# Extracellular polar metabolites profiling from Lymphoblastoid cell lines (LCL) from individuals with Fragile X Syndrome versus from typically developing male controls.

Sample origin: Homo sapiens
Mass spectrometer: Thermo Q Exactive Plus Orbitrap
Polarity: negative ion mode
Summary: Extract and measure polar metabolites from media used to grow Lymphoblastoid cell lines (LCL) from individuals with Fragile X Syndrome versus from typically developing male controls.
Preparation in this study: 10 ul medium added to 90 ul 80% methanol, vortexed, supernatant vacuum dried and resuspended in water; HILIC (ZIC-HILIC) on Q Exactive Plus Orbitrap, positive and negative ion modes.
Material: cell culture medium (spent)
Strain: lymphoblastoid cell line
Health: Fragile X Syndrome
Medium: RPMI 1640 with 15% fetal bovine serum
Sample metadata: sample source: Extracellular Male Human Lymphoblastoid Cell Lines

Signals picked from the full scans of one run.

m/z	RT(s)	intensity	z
230.639	149	7.1e4	-
261.106	149	4.3e4	-
275.104	150	5.2e4	-
513.155	150	4.9e4	1
136.891	151	7.2e4	-
127.075	151	6.4e4	-
118.926	151	5.9e4	-
509.648	151	5.0e4	2
103.998	151	4.5e4	-
298.941	151	6.4e4	-
203.001	152	1.5e5	-
169.097	152	9.4e4	-
136.998	152	8.1e4	-
357.062	152	7.1e4	1
162.892	152	6.1e4	-
219.175	152	5.3e4	-
102.055	152	5.0e4	-
195.067	152	4.8e4	-
238.870	152	4.5e4	-
124.059	152	4.4e4	-
117.020	154	1.8e5	-
201.089	154	1.1e5	-
196.010	154	9.7e4	-
108.032	154	8.4e4	-
136.014	154	8.2e4	-
116.070	154	8.2e4	-
144.019	154	8.1e4	-
123.030	154	6.8e4	-
123.066	154	6.4e4	-
122.054	154	6.1e4	-
217.084	154	6.1e4	-
240.871	154	5.4e4	-
107.060	154	5.0e4	-
163.069	154	4.5e4	-
218.068	155	9.0e4	-
141.029	155	5.9e4	-
180.041	155	5.7e4	-
171.030	155	5.0e4	-
82.953	155	4.6e4	-
152.082	155	4.6e4	-
178.025	155	4.3e4	-
175.025	155	4.3e4	-
228.931	156	7.9e4	-
107.037	157	1.2e5	-
162.959	157	1.1e5	-
143.915	157	6.0e4	-
74.992	157	5.8e4	-
112.003	157	5.2e4	-
72.008	157	4.6e4	-
148.070	157	4.4e4	-
186.066	157	4.3e4	-
134.006	158	4.6e5	-
180.033	158	1.5e5	-
208.062	158	5.5e4	-
137.023	158	5.1e4	-
193.069	160	3.1e5	-
176.071	160	7.2e4	-
122.024	160	6.5e4	-
114.055	160	5.1e4	-
125.023	161	2.5e5	-
150.001	161	8.2e4	-
140.034	161	7.7e4	-
291.992	161	7.1e4	1
115.002	161	6.7e4	-
84.019	161	6.6e4	-
138.019	161	6.4e4	-
168.041	161	5.3e4	-
74.023	163	3.1e5	-
165.055	163	1.0e5	-
106.036	163	7.8e4	-
126.018	163	7.3e4	-
135.944	163	6.9e4	-
123.066	163	6.4e4	-
106.043	163	6.1e4	-
155.045	163	5.5e4	-
201.041	163	5.0e4	-
182.056	163	4.5e4	-
164.057	163	4.4e4	-
72.992	163	4.4e4	-
131.070	164	9.2e4	-
277.044	164	7.1e4	-
137.054	164	5.6e4	-
125.071	164	5.5e4	-
164.065	164	5.5e4	-
117.033	164	5.4e4	-
199.098	164	5.0e4	-
84.044	164	5.0e4	-
92.013	164	4.9e4	-
151.039	164	4.8e4	-
91.012	164	4.3e4	-
371.060	164	2.5e5	-
165.978	166	3.6e5	-
146.046	166	9.5e4	-
187.081	166	7.1e4	-
121.003	166	5.9e4	-
205.073	167	1.2e5	-
170.046	167	1.2e5	-
94.040	167	9.7e4	-
147.055	167	8.9e4	-
149.082	167	8.0e4	-
